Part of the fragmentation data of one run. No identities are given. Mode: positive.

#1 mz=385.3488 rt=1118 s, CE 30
peak(62.9908, 100)
peak(77.0063, 71)
peak(78.9856, 18)
peak(81.0008, 19)
peak(91.0213, 11)
peak(95.0168, 86)
peak(96.9955, 17)
peak(101.0419, 36)
peak(109.0321, 21)
peak(111.0110, 41)
peak(119.0531, 19)
peak(133.0675, 33)
peak(147.0838, 26)
peak(371.3347, 41)

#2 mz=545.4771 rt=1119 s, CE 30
peak(138.9871, 5)
peak(156.9977, 21)
peak(181.0706, 10)
peak(197.0650, 7)
peak(237.1346, 8)
peak(363.2766, 10)
peak(375.2740, 7)
peak(377.2896, 100)
peak(378.2921, 12)
peak(391.3061, 9)
peak(393.2878, 5)
peak(433.3569, 77)
peak(434.3598, 12)
peak(489.4184, 12)

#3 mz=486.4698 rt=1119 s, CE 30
peak(60.0818, 24)
peak(62.9908, 13)
peak(70.0089, 56)
peak(308.8088, 29)
peak(318.7921, 100)
peak(319.7994, 13)
peak(325.8115, 13)
peak(330.8102, 13)
peak(336.8039, 59)
peak(350.8204, 19)
peak(363.7894, 32)
peak(381.7988, 30)
peak(408.7851, 27)
peak(426.8044, 47)

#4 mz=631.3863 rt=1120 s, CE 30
peak(236.9686, 8)
peak(254.9801, 13)
peak(293.0318, 8)
peak(295.0452, 8)
peak(311.0447, 12)
peak(351.1072, 6)
peak(415.1773, 5)
peak(433.1862, 100)
peak(434.1889, 12)
peak(449.1876, 7)
peak(451.1992, 32)
peak(465.2192, 12)
peak(489.2566, 28)
peak(585.3900, 5)

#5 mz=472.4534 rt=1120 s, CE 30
peak(55.0552, 24)
peak(57.0709, 33)
peak(62.0610, 100)
peak(69.8825, 58)
peak(156.9975, 16)
peak(163.0596, 31)
peak(181.0706, 22)
peak(318.7875, 29)
peak(330.3086, 17)
peak(336.8025, 32)

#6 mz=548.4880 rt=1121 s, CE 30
peak(57.0708, 5)
peak(199.0447, 8)
peak(255.1080, 5)
peak(345.2656, 4)
peak(361.2602, 6)
peak(363.2765, 100)
peak(364.2774, 12)
peak(377.2910, 7)
peak(379.2691, 15)
peak(417.3191, 5)
peak(419.3407, 54)
peak(420.3365, 7)
peak(435.3291, 7)
peak(475.4025, 6)

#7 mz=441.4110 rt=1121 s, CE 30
peak(62.9908, 100)
peak(77.0063, 65)
peak(78.9856, 16)
peak(81.0008, 15)
peak(91.0213, 14)
peak(95.0168, 45)
peak(96.9956, 11)
peak(101.0419, 33)
peak(109.0321, 37)
peak(111.0110, 38)
peak(133.0688, 10)
peak(157.1053, 10)
peak(175.1157, 31)
peak(371.3339, 10)

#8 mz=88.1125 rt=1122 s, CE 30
peak(55.0552, 8)
peak(56.0503, 2)
peak(56.9431, 2)
peak(60.0818, 2)
peak(69.0707, 1)
peak(70.0663, 24)
peak(71.0693, 1)
peak(72.9989, 4)
peak(88.1131, 100)

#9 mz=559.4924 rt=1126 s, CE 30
peak(156.9991, 25)
peak(181.0702, 10)
peak(190.9828, 7)
peak(197.0675, 10)
peak(206.9763, 8)
peak(237.1343, 6)
peak(247.0461, 9)
peak(377.2899, 100)
peak(378.2927, 12)
peak(391.3047, 8)
peak(433.3575, 77)
peak(434.3511, 15)
peak(481.3177, 6)
peak(489.4191, 13)

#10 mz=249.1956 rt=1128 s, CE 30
peak(57.0709, 3)
peak(58.0658, 6)
peak(84.9605, 4)
peak(95.0863, 3)
peak(161.0970, 7)
peak(174.9009, 3)
peak(192.9103, 3)
peak(193.1214, 3)
peak(203.1561, 5)
peak(204.1373, 100)
peak(205.1425, 5)
peak(221.9995, 3)
peak(234.9883, 5)
peak(249.1960, 22)

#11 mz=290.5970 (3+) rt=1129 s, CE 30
peak(70.1694, 15)
peak(132.9585, 8)
peak(140.1440, 100)
peak(141.1471, 10)
peak(169.0871, 10)
peak(205.1700, 39)
peak(219.1750, 11)
peak(248.9016, 10)
peak(250.8835, 7)
peak(253.8800, 12)
peak(262.8264, 20)
peak(365.8249, 8)
peak(479.3778, 15)
peak(591.5118, 16)

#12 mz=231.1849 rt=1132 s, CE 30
peak(58.0659, 5)
peak(84.9605, 4)
peak(170.9137, 14)
peak(174.9008, 3)
peak(184.9304, 3)
peak(186.0920, 5)
peak(187.1223, 10)
peak(188.1434, 8)
peak(188.9246, 31)
peak(192.9095, 3)
peak(198.9092, 4)
peak(202.9389, 7)
peak(216.9209, 13)
peak(231.1847, 100)

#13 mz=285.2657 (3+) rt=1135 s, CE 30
peak(71.7244, 7)
peak(84.9605, 7)
peak(140.1440, 100)
peak(234.8824, 9)
peak(238.8716, 39)
peak(244.8693, 8)
peak(252.8931, 13)
peak(256.8833, 74)
peak(262.8786, 19)
peak(270.9303, 33)
peak(280.8912, 10)
peak(445.3746, 9)
peak(463.3845, 9)
peak(575.5090, 9)

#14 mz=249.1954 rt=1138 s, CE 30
peak(58.0658, 7)
peak(81.0707, 2)
peak(84.9605, 2)
peak(104.9634, 2)
peak(161.0959, 5)
peak(192.9103, 2)
peak(193.1214, 2)
peak(203.1532, 4)
peak(203.9908, 3)
peak(204.1373, 100)
peak(205.1397, 4)
peak(221.9995, 2)
peak(234.9883, 3)
peak(249.1982, 19)

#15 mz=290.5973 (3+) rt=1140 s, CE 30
peak(132.9585, 17)
peak(140.1438, 100)
peak(141.1471, 10)
peak(150.9694, 13)
peak(205.1700, 68)
peak(218.8676, 11)
peak(245.1639, 13)
peak(253.8797, 37)
peak(262.8264, 43)
peak(267.0595, 25)
peak(267.8980, 11)
peak(365.8249, 10)
peak(479.3784, 16)
peak(591.5093, 15)

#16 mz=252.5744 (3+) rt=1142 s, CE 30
peak(57.0709, 100)
peak(58.0660, 74)
peak(71.0863, 76)
peak(85.1019, 50)
peak(98.9844, 15)
peak(122.0970, 15)
peak(140.1440, 33)
peak(163.1223, 14)
peak(165.1391, 21)
peak(197.1172, 46)
peak(208.1798, 16)
peak(224.9263, 31)
peak(238.9425, 74)
peak(365.3145, 13)

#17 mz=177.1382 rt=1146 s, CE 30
peak(84.9605, 3)
peak(88.0222, 1)
peak(100.9593, 4)
peak(114.9571, 1)
peak(116.9527, 2)
peak(117.9596, 2)
peak(118.9669, 1)
peak(119.9756, 1)
peak(134.0970, 26)
peak(134.9628, 1)
peak(135.0995, 1)
peak(144.9496, 1)
peak(149.0228, 1)
peak(177.1380, 100)

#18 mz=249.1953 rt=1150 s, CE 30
peak(58.0660, 18)
peak(84.9605, 5)
peak(104.9635, 12)
peak(109.1014, 2)
peak(122.9743, 3)
peak(161.0968, 8)
peak(174.9009, 3)
peak(192.9103, 5)
peak(193.1214, 3)
peak(203.1534, 5)
peak(204.1374, 100)
peak(205.1341, 6)
peak(220.9055, 3)
peak(221.9995, 4)

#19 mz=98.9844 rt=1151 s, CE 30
peak(55.0552, 1)
peak(56.9431, 1)
peak(70.0657, 1)
peak(71.0499, 1)
peak(80.9739, 1)
peak(83.0862, 1)
peak(98.9846, 100)

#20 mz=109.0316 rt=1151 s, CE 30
peak(55.0827, 16)
peak(67.0553, 100)
peak(80.0503, 24)
peak(81.0707, 35)

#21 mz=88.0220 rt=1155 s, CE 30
peak(56.0504, 4)
peak(56.9431, 3)
peak(68.0504, 2)
peak(70.0657, 100)
peak(72.9988, 13)

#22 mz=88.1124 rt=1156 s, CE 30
peak(56.0502, 3)
peak(56.9430, 5)
peak(68.0504, 3)
peak(70.0663, 100)
peak(72.9988, 12)

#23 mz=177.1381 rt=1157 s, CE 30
peak(84.9605, 2)
peak(88.0223, 2)
peak(90.0175, 1)
peak(100.9593, 3)
peak(116.9528, 3)
peak(117.9594, 2)
peak(118.9683, 2)
peak(119.9753, 2)
peak(134.0970, 26)
peak(135.1000, 1)
peak(144.9487, 1)
peak(145.9536, 1)
peak(149.0237, 1)
peak(177.1378, 100)

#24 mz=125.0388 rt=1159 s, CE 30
peak(81.0714, 16)
peak(84.9605, 78)
peak(92.9006, 100)
peak(104.1069, 17)
peak(111.0233, 61)

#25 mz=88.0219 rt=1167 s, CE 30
peak(56.0503, 6)
peak(56.9431, 2)
peak(68.0504, 3)
peak(70.0663, 100)
peak(72.9988, 10)

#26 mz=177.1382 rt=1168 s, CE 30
peak(84.9605, 3)
peak(88.0223, 3)
peak(90.0184, 2)
peak(100.9592, 4)
peak(114.9562, 2)
peak(116.9528, 5)
peak(117.9595, 5)
peak(118.9683, 3)
peak(119.9752, 4)
peak(134.0970, 27)
peak(134.9632, 2)
peak(145.9536, 2)
peak(149.0231, 3)
peak(177.1379, 100)

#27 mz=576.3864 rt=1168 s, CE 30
peak(130.1467, 11)
peak(164.9300, 16)
peak(220.9927, 37)
peak(239.0021, 30)
peak(259.0450, 18)
peak(277.0597, 16)
peak(353.3707, 12)
peak(399.1985, 59)
peak(417.2147, 22)
peak(455.2628, 100)
peak(456.2679, 11)
peak(473.2753, 26)
peak(542.3768, 13)
peak(545.3481, 12)

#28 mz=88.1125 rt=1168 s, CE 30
peak(56.0503, 5)
peak(56.9431, 5)
peak(68.0504, 2)
peak(70.0662, 100)
peak(72.0452, 3)
peak(72.9989, 9)

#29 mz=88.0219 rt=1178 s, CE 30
peak(56.0502, 4)
peak(70.0663, 100)
peak(72.9988, 10)

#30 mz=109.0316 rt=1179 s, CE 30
peak(67.0551, 100)
peak(79.0550, 22)
peak(81.0707, 46)

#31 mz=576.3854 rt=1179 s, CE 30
peak(99.0939, 13)
peak(164.9300, 21)
peak(182.9407, 13)
peak(202.9832, 14)
peak(220.9927, 33)
peak(239.0056, 30)
peak(259.0450, 18)
peak(277.0553, 12)
peak(399.1992, 56)
peak(417.2066, 18)
peak(455.2648, 100)
peak(456.2679, 22)
peak(472.4561, 12)
peak(473.2753, 30)

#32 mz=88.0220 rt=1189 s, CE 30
peak(56.0502, 5)
peak(68.0504, 3)
peak(70.0662, 100)
peak(72.9988, 11)

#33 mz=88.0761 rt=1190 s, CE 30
peak(56.0502, 1)
peak(56.9431, 1)
peak(69.0707, 1)
peak(70.0662, 24)
peak(72.0452, 1)
peak(72.9988, 2)
peak(88.0763, 100)

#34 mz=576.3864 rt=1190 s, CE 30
peak(164.9300, 14)
peak(220.9927, 28)
peak(239.0021, 29)
peak(259.0450, 12)
peak(277.0553, 9)
peak(399.2051, 49)
peak(417.2147, 26)
peak(455.2627, 100)
peak(456.2679, 10)
peak(473.2753, 16)

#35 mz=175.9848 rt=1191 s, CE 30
peak(72.9379, 5)
peak(74.9386, 5)
peak(88.0222, 100)
peak(98.9601, 6)
peak(113.9641, 6)
peak(114.9572, 41)
peak(115.9643, 23)
peak(116.9720, 17)
peak(117.9802, 30)
peak(130.0327, 89)
peak(132.9672, 15)
peak(143.9595, 6)
peak(161.0090, 25)
peak(161.9690, 11)

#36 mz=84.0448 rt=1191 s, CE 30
peak(55.0553, 8)
peak(56.0503, 22)
peak(71.1005, 4)
peak(71.9531, 3)
peak(84.0455, 100)

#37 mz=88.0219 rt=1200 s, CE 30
peak(56.0504, 5)
peak(68.0504, 2)
peak(70.0657, 100)
peak(72.9988, 10)

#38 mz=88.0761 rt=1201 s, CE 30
peak(56.0502, 1)
peak(60.0452, 1)
peak(68.0504, 1)
peak(70.0662, 23)
peak(72.9988, 3)
peak(88.0763, 100)

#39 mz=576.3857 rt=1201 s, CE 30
peak(79.0343, 11)
peak(98.1244, 12)
peak(134.9837, 13)
peak(164.9300, 19)
peak(182.9407, 13)
peak(220.9927, 39)
peak(239.0021, 27)
peak(259.0450, 14)
peak(399.2047, 71)
peak(417.2147, 23)
peak(455.2614, 100)
peak(456.2679, 16)

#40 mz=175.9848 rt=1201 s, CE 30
peak(74.9386, 4)
peak(88.0222, 100)
peak(98.9601, 4)
peak(113.9642, 6)
peak(114.9572, 27)
peak(115.9645, 17)
peak(116.9719, 12)
peak(117.9802, 24)
peak(130.0327, 85)
peak(131.0361, 5)
peak(132.9673, 12)
peak(143.9595, 6)
peak(161.0091, 18)
peak(161.9691, 7)

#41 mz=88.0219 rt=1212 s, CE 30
peak(56.0504, 5)
peak(68.0504, 3)
peak(70.0657, 100)
peak(72.9989, 9)

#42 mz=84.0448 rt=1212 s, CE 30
peak(55.0552, 6)
peak(56.0503, 22)
peak(56.9656, 1)
peak(81.1012, 1)
peak(84.0448, 100)

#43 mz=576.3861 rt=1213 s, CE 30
peak(164.0496, 18)
peak(164.9300, 34)
peak(220.9927, 63)
peak(239.0021, 33)
peak(277.0553, 24)
peak(399.1981, 83)
peak(417.2147, 25)
peak(455.2642, 100)
peak(456.2587, 26)
peak(465.3874, 19)
peak(473.2753, 33)
peak(492.6797, 19)
peak(552.1757, 20)

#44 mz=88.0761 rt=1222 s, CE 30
peak(56.0502, 1)
peak(68.0504, 1)
peak(70.0663, 24)
peak(72.9988, 2)
peak(88.0763, 100)

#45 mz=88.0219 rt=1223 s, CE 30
peak(56.0502, 4)
peak(68.0504, 2)
peak(70.0662, 100)
peak(72.9988, 9)

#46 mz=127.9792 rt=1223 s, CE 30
peak(55.0552, 62)
peak(72.9379, 43)
peak(81.0707, 58)
peak(82.0657, 45)
peak(83.0862, 100)
peak(83.9600, 35)
peak(100.0761, 57)
peak(113.9641, 72)

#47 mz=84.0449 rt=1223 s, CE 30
peak(55.0552, 9)
peak(56.0503, 19)
peak(71.9525, 3)
peak(74.8769, 1)
peak(84.0447, 100)

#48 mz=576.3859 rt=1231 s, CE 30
peak(53.0332, 12)
peak(164.9300, 14)
peak(220.9927, 24)
peak(239.0021, 23)
peak(259.0450, 18)
peak(271.8420, 14)
peak(399.1973, 61)
peak(417.2147, 16)
peak(446.9746, 14)
peak(455.2635, 100)
peak(456.2679, 22)
peak(473.2753, 29)

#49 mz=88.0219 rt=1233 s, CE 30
peak(56.0503, 5)
peak(70.0662, 100)
peak(72.9988, 11)

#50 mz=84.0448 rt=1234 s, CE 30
peak(55.0552, 7)
peak(56.0503, 20)
peak(56.9656, 2)
peak(71.9525, 1)
peak(84.0448, 100)

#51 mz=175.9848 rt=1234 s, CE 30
peak(86.0062, 2)
peak(88.0222, 100)
peak(89.0254, 3)
peak(113.9641, 2)
peak(114.9572, 23)
peak(115.9644, 12)
peak(116.9718, 10)
peak(117.9801, 17)
peak(130.0327, 85)
peak(131.0364, 5)
peak(132.9673, 9)
peak(143.9590, 4)
peak(161.0089, 10)
peak(161.9692, 6)

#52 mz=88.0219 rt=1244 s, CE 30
peak(56.0503, 4)
peak(58.0660, 3)
peak(68.0504, 2)
peak(70.0657, 100)
peak(72.9988, 8)

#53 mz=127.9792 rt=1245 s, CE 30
peak(55.0552, 36)
peak(81.0707, 27)
peak(82.0657, 45)
peak(83.0862, 100)
peak(109.0291, 37)
peak(113.9641, 39)

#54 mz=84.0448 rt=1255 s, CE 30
peak(55.0553, 6)
peak(56.0503, 17)
peak(70.8883, 4)
peak(71.9525, 3)
peak(84.0448, 100)

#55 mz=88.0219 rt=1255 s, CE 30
peak(56.0506, 5)
peak(58.0660, 3)
peak(70.0662, 100)
peak(72.9989, 11)

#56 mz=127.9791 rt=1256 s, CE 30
peak(55.0552, 56)
peak(72.9379, 43)
peak(76.0112, 30)
peak(82.0657, 76)
peak(83.0862, 100)
peak(85.0512, 49)
peak(109.0291, 47)

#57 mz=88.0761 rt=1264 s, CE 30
peak(56.0502, 1)
peak(58.0660, 1)
peak(68.0504, 1)
peak(70.0662, 25)
peak(72.0452, 1)
peak(72.9988, 3)
peak(88.0763, 100)

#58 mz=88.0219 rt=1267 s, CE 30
peak(56.0504, 4)
peak(58.0660, 2)
peak(70.0657, 100)
peak(72.9987, 10)

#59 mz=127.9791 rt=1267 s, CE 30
peak(55.0552, 45)
peak(57.0345, 29)
peak(81.0701, 30)
peak(82.0657, 62)
peak(83.0862, 100)
peak(109.0291, 36)
peak(109.9112, 31)
peak(113.9641, 61)

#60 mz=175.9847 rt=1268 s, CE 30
peak(74.9386, 3)
peak(88.0222, 100)
peak(89.0254, 3)
peak(114.9570, 21)
peak(115.9642, 14)
peak(116.9728, 9)
peak(117.9800, 18)
peak(130.0325, 87)
peak(131.0363, 4)
peak(132.9669, 10)
peak(133.9749, 3)
peak(143.9592, 4)
peak(161.0089, 7)
peak(161.9688, 5)

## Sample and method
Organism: Homo sapiens
Acquired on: Agilent 6545 QTOF
This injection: genotype: KDM2B knockdown (shKDM2B); extract: 80% methanol; strain: MDA-MB-231; material: breast cancer cells; chromatography: Reversed phase; Agilent InfityLab Poroshell 120 SB-C18 (100 x 2.1mm, 2.7um)
Project: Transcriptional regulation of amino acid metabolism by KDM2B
